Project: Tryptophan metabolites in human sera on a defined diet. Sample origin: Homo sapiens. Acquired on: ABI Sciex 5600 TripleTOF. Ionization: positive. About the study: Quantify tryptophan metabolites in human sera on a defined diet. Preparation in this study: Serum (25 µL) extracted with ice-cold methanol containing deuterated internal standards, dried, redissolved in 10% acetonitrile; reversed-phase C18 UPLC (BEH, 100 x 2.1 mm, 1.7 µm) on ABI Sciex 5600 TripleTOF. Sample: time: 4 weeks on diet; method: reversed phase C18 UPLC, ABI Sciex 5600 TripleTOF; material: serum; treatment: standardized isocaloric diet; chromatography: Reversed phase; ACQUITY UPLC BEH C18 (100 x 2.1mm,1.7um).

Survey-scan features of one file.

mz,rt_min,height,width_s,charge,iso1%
239.116,15.95,2.1e2,51,-,-
161.148,15.95,2.0e2,16,-,-
159.625,15.95,2.0e2,23,-,-
170.171,15.95,1.9e2,28,-,-
165.108,15.95,1.9e2,14,-,-
171.116,15.95,1.9e2,11,-,-
280.196,15.95,1.7e2,60,-,-
367.220,15.95,1.7e2,11,-,-
435.397,15.95,1.6e2,37,-,-
317.256,15.95,1.4e2,23,-,-
179.162,15.95,1.4e2,32,-,-
128.119,15.95,1.3e2,32,-,-
168.156,15.95,1.3e2,25,-,-
207.197,15.95,1.3e2,37,-,-
293.241,15.95,1.3e2,12,-,-
115.974,15.95,1.2e2,32,-,-
175.166,15.95,1.1e2,71,-,-
237.201,15.95,1.0e2,14,-,-
147.130,15.95,1.0e2,37,-,-
235.230,15.99,1.1e2,18,-,-
364.262,15.99,9.8e1,28,-,-
99.977,15.99,9.8e1,64,-,-
193.179,15.99,9.5e1,78,-,-
51.013,15.99,7.8e1,28,-,-
349.224,16.02,4.6e2,30,-,-
156.154,16.02,3.8e2,14,-,-
210.209,16.02,3.7e2,9,-,-
184.189,16.02,2.6e2,34,-,-
193.141,16.02,2.4e2,11,-,-
229.169,16.02,2.0e2,32,-,-
409.805,16.02,1.7e2,23,-,-
279.128,16.02,1.7e2,34,-,-
212.224,16.02,1.6e2,11,-,-
196.192,16.02,1.4e2,18,-,-
267.150,16.02,1.4e2,32,-,-
279.413,16.06,3.6e2,23,-,-
387.299,16.06,3.2e2,9,1,33
365.363,16.06,2.9e2,16,-,-
142.137,16.06,1.7e2,32,-,-
92.044,16.06,8.6e1,18,-,-
456.376,16.06,8.2e1,21,-,-
359.359,16.10,8.7e2,11,-,-
421.383,16.10,3.5e2,11,-,-
381.342,16.10,2.4e2,16,-,-
463.434,16.10,2.2e2,11,-,-
332.332,16.10,1.5e2,18,-,-
469.386,16.10,1.5e2,32,-,-
425.298,16.10,1.4e2,18,-,-
395.381,16.10,1.3e2,39,-,-
446.388,16.10,1.1e2,18,-,-
449.418,16.14,7.7e2,32,1,38
363.331,16.14,3.7e2,11,-,-
467.368,16.14,3.1e2,16,-,-
293.319,16.14,2.5e2,18,-,-
431.438,16.14,2.3e2,25,-,-
437.384,16.14,2.1e2,21,-,-
371.148,16.14,1.5e2,23,-,-
401.317,16.14,1.3e2,51,-,-
320.185,16.14,1.2e2,23,-,-
241.205,16.14,6.2e1,18,-,-
429.309,16.18,5.1e2,11,-,-
477.452,16.18,3.5e2,21,-,-
493.376,16.18,2.9e2,14,-,-
270.311,16.18,1.6e2,30,-,-
457.289,16.18,7.3e1,16,-,-
354.296,16.22,6.4e2,9,-,-
445.370,16.22,2.3e2,18,-,-
396.796,16.22,1.9e2,46,-,-
401.354,16.22,1.4e2,14,-,-
371.813,16.22,1.2e2,39,-,-
453.377,16.22,1.2e2,14,-,-
181.103,16.22,6.9e1,18,-,-
355.832,16.25,2.2e2,83,-,-
397.298,16.25,1.9e2,25,-,-
314.188,16.25,1.6e2,16,-,-
211.191,16.25,1.4e2,46,-,-
405.383,16.25,1.3e2,18,-,-
379.292,16.25,8.5e1,14,-,-
398.305,16.29,2.2e2,28,-,-
374.348,16.29,2.2e2,21,-,-
399.308,16.33,1.4e2,32,-,-
368.227,16.33,1.0e2,28,-,-
313.181,16.37,2.5e2,124,-,-
305.280,16.37,1.8e2,23,-,-
199.116,16.37,1.4e2,53,-,-
355.152,16.37,1.4e2,69,-,-
475.362,16.37,1.1e2,14,-,-
213.134,16.37,8.4e1,34,-,-
465.415,16.41,6.6e2,23,-,-
431.406,16.41,3.9e2,71,-,-
429.376,16.41,3.8e2,21,-,-
459.367,16.41,3.4e2,18,-,-
473.415,16.41,3.2e2,23,-,-
493.450,16.41,2.5e2,16,-,-
371.208,16.41,2.4e2,39,-,-
213.208,16.41,2.1e2,23,-,-
285.307,16.41,2.0e2,21,-,-
430.429,16.41,1.9e2,87,-,-
407.361,16.41,1.9e2,16,-,-
313.273,16.41,1.9e2,14,-,-
311.186,16.41,1.8e2,60,-,-
455.373,16.41,1.5e2,14,-,-
409.377,16.41,1.5e2,16,-,-
359.338,16.41,1.4e2,14,-,-
403.808,16.41,1.3e2,14,-,-
235.195,16.41,1.2e2,28,-,-
157.138,16.41,1.1e2,14,-,-
380.255,16.41,1.1e2,16,-,-
353.846,16.41,9.9e1,30,-,-
341.221,16.41,9.5e1,18,-,-
298.346,16.41,9.1e1,18,-,-
375.335,16.45,8.1e2,11,1,31
247.269,16.45,8.0e2,14,1,18
250.281,16.45,4.8e2,11,-,-
377.311,16.45,4.2e2,9,-,-
333.315,16.45,4.1e2,14,-,-
431.334,16.45,3.6e2,9,-,-
416.339,16.45,2.3e2,11,-,-
171.156,16.45,1.7e2,16,-,-
439.396,16.45,1.5e2,14,-,-
269.167,16.45,1.1e2,37,-,-
115.104,16.45,9.4e1,37,-,-
94.072,16.45,9.2e1,28,-,-
487.402,16.48,8.8e2,16,-,-
380.325,16.48,8.6e2,21,-,-
488.544,16.48,8.5e2,11,1,33
387.302,16.48,7.5e2,14,2,27
409.318,16.48,6.1e2,18,2,48
268.294,16.48,5.9e2,11,-,-
344.331,16.48,5.9e2,62,2,28
397.804,16.48,3.9e2,44,-,-
395.326,16.48,3.7e2,18,-,-
385.391,16.48,3.6e2,16,-,-
195.122,16.48,3.5e2,23,-,-
124.975,16.48,3.5e2,11,-,-
384.795,16.48,3.5e2,25,2,45
397.381,16.48,3.3e2,7,-,-
388.303,16.48,3.3e2,11,-,-
351.340,16.48,3.2e2,67,-,-
357.321,16.48,3.2e2,18,-,-
398.811,16.48,3.1e2,34,-,-
373.288,16.48,3.1e2,11,-,-
477.378,16.48,2.9e2,28,-,-
479.392,16.48,2.8e2,23,-,-
450.355,16.48,2.8e2,16,-,-
401.390,16.48,2.8e2,14,-,-
419.402,16.48,2.8e2,21,-,-
378.313,16.48,2.7e2,14,-,-
297.278,16.48,2.7e2,32,-,-
220.136,16.48,2.5e2,14,-,-
411.312,16.48,2.3e2,32,-,-
185.173,16.48,2.3e2,16,-,-
199.190,16.48,2.2e2,16,-,-
309.242,16.48,2.2e2,37,-,-
275.194,16.48,2.1e2,21,-,-
338.313,16.48,2.1e2,11,-,-
255.261,16.48,2.0e2,30,-,-
282.310,16.48,2.0e2,21,-,-
371.143,16.48,1.9e2,18,-,-
226.205,16.48,1.8e2,39,-,-
403.362,16.48,1.7e2,9,-,-
178.176,16.48,1.7e2,14,-,-
335.259,16.48,1.7e2,28,-,-
378.826,16.48,1.6e2,14,-,-
215.149,16.48,1.6e2,37,-,-
347.336,16.48,1.5e2,11,-,-
273.199,16.48,1.4e2,80,-,-
337.210,16.48,1.4e2,16,-,-
437.288,16.48,1.4e2,16,-,-
242.312,16.48,1.2e2,41,-,-
177.183,16.48,1.2e2,16,-,-
296.218,16.48,1.2e2,9,-,-
183.156,16.48,1.1e2,14,-,-
477.421,16.48,1.1e2,14,-,-
368.387,16.48,1.1e2,14,-,-
363.294,16.48,9.9e1,28,-,-
84.966,16.48,9.8e1,46,-,-
181.142,16.48,9.6e1,23,-,-
402.819,16.48,8.5e1,32,-,-
364.302,16.52,6.8e2,21,2,46
250.205,16.52,2.7e2,37,-,-
496.393,16.52,2.1e2,12,-,-
466.418,16.52,2.0e2,25,-,-
352.334,16.52,1.8e2,51,-,-
393.809,16.52,1.6e2,60,-,-
361.211,16.52,1.2e2,28,-,-
400.321,16.52,1.2e2,32,-,-
262.180,16.52,1.1e2,34,-,-
394.805,16.52,9.1e1,18,-,-
385.356,16.56,2.5e2,30,-,-
483.424,16.56,1.9e2,18,-,-
457.411,16.56,1.5e2,18,-,-
253.245,16.56,1.1e2,18,-,-
360.367,16.60,6.1e2,30,-,-
365.346,16.60,3.1e2,25,-,-
395.413,16.60,1.5e2,30,-,-
394.400,16.60,1.3e2,14,-,-
335.307,16.60,1.1e2,9,-,-
367.220,16.60,9.9e1,21,-,-
70.996,16.60,7.5e1,32,-,-
